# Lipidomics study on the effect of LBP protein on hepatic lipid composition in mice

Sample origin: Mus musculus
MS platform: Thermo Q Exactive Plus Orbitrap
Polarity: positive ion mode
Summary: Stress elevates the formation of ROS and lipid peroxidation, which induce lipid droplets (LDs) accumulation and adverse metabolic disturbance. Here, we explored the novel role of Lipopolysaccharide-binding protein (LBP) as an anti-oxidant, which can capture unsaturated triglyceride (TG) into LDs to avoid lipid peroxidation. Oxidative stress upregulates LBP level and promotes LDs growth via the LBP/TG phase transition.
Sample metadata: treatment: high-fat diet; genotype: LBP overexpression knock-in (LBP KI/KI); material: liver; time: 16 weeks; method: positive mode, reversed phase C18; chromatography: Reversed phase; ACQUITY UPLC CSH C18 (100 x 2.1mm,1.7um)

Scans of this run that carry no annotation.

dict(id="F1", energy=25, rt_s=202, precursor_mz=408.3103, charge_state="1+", masses=[81.019,94.027,108.043,122.058,136.074,150.090,164.105,178.121,192.136,206.153,220.168,221.176,236.162,248.163,250.179,266.173,362.306,406.294], heights=[71,28,6,5,7,14,13,16,10,14,3,26,12,10,100,28,3,5])

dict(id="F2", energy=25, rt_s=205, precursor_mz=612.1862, masses=[91.058,167.056,239.095,240.096,241.093,285.010,287.008,299.062,301.061,313.275,355.071,356.074,357.069,417.033,420.994,507.871,576.507,577.518], heights=[10,13,31,9,16,19,19,26,21,20,84,40,100,14,13,9,15,20])

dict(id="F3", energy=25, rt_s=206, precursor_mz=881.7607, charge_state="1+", masses=[97.971,97.977,440.391,577.523,580.544,580.974,599.506,603.536,625.525,667.572,769.521,881.758], heights=[3,2,1,5,3,1,9,3,6,1,1,100])

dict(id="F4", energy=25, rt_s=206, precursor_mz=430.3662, masses=[165.960,187.152,201.089,360.031,384.822], heights=[64,79,65,100,72])

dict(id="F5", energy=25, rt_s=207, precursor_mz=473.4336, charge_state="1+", masses=[88.113,93.044,205.849,361.212], heights=[100,4,6,5])

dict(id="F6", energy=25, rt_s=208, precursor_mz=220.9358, masses=[81.071,83.050,90.978,95.087,109.103,121.103,133.103,147.119,168.994,175.113,179.904,185.134,203.180,206.164], heights=[4,2,100,3,2,2,2,3,2,2,5,3,3,2])

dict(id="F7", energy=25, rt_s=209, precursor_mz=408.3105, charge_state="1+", masses=[81.019,94.027,108.042,110.926,122.058,136.074,150.090,164.105,178.121,192.137,195.124,206.152,221.176,236.164,248.163,250.178,266.175,406.295], heights=[68,27,9,6,7,7,13,11,12,10,6,17,19,13,9,100,27,7])

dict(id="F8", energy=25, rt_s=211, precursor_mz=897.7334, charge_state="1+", masses=[94.977,355.124,382.932,897.728], heights=[17,17,20,100])

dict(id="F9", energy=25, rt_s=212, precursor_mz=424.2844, masses=[89.061,126.850,133.087,151.076,230.096,239.150], heights=[66,46,100,44,70,50])

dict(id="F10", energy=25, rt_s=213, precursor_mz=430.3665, masses=[143.972,144.884,170.157,176.090,197.026,344.006,360.032], heights=[48,57,52,49,55,48,100])

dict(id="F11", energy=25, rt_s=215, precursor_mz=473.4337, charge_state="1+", masses=[88.113,90.977,163.995,260.261], heights=[100,6,5,6])

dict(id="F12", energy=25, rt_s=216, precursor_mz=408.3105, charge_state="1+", masses=[81.019,90.977,94.027,108.043,122.058,136.075,150.089,164.105,178.121,192.137,206.153,220.168,221.177,236.163,248.163,250.179,266.174,362.304], heights=[72,6,30,7,7,11,15,18,17,12,17,6,20,14,7,100,16,7])

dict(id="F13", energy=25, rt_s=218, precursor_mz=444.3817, masses=[119.018,120.018,198.090,247.275,349.003,395.862], heights=[87,73,100,87,98,94])

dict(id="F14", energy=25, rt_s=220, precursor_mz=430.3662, masses=[95.002,133.974,197.265,202.263,229.733,360.030], heights=[54,50,50,57,88,100])

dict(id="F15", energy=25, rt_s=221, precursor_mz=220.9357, masses=[81.019,81.071,90.978,94.028,97.008,121.101,123.082,133.102,161.097,161.134,175.113,178.977,179.107,179.903,195.011,196.988,203.143,203.179], heights=[3,2,100,4,2,2,2,3,3,2,3,2,2,4,2,2,2,3])

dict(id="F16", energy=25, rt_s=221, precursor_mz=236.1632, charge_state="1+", masses=[90.977,104.071,106.859,171.121,218.082,218.117,218.198,227.963,236.163], heights=[4,16,2,3,3,3,4,5,100])

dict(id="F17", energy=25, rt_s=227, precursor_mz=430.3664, masses=[113.973,225.785,229.839,360.030], heights=[74,66,100,100])

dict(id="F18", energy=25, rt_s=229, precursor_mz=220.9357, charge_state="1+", masses=[90.978,95.050,119.086,121.102,133.101,157.102,161.133,168.993,175.113,179.904,203.108,203.181], heights=[100,2,3,2,2,2,3,2,2,3,3,4])

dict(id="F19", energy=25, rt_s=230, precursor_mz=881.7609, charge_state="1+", masses=[97.970,97.977,103.069,211.943,228.193,333.931,441.414,577.519,580.539,599.506,603.537,625.520,881.759], heights=[4,2,1,1,2,1,1,6,2,8,3,6,100])

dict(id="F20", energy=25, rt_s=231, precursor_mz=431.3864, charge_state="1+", masses=[78.904,99.988,144.885,164.920,232.783,294.880,352.202], heights=[33,32,40,52,41,100,42])

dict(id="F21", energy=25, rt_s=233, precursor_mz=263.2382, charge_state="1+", masses=[81.071,95.086,107.086,109.102,119.086,121.102,123.118,133.102,135.118,147.118,149.133,161.133,163.149,164.921,175.149,189.165,245.227,263.237], heights=[22,22,7,22,10,13,14,14,12,13,11,14,13,8,8,7,57,100])

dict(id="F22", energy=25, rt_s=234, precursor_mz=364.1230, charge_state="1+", masses=[90.977,143.032,168.029,244.080,304.915,364.122], heights=[15,27,10,34,11,100])

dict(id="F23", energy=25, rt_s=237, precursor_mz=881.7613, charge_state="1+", masses=[85.102,95.114,97.970,265.940,577.525,579.539,580.538,599.503,603.536,625.522,881.759], heights=[1,1,4,1,5,1,2,7,4,5,100])

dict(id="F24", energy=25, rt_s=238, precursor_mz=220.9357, masses=[81.071,90.978,93.071,95.086,133.102,150.982,168.993,179.904,203.144,203.181], heights=[4,100,2,3,3,2,3,2,2,4])

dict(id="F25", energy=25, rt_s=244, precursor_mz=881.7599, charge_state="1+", masses=[97.970,225.763,577.522,579.536,580.536,599.501,603.537,625.520,881.758], heights=[4,1,5,2,2,8,2,6,100])

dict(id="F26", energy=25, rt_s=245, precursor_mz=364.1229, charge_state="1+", masses=[90.977,144.885,164.921,168.032,364.121], heights=[58,48,57,56,100])

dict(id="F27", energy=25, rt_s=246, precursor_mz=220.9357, masses=[90.978,107.086,117.071,121.103,123.874,126.899,147.117,150.983,161.097,161.132,168.993,175.113,175.149,179.904,196.988,203.107,203.143,203.179], heights=[100,2,2,2,2,2,2,3,2,2,3,3,3,4,3,3,3,3])

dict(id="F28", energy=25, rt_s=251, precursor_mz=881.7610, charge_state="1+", masses=[95.086,97.970,97.977,110.926,123.119,228.841,293.958,577.521,579.533,580.546,599.503,603.537,625.516,795.797,820.473,881.759], heights=[2,4,1,1,1,2,1,5,2,2,10,4,6,1,1,100])

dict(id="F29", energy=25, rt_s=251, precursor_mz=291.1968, masses=[90.978,109.101,133.102,159.028,165.092,178.041,179.109,193.124,222.941,227.180,231.209,245.189,263.201,273.186,291.195], heights=[9,7,9,100,15,6,7,11,14,8,10,14,8,28,74])

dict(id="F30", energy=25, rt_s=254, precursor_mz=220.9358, masses=[81.071,90.978,95.086,109.103,119.086,123.045,131.086,133.102,150.983,157.102,161.096,168.993,179.904,197.198,203.107,203.144,203.179], heights=[3,100,3,2,3,2,2,3,3,2,3,3,3,2,2,3,3])
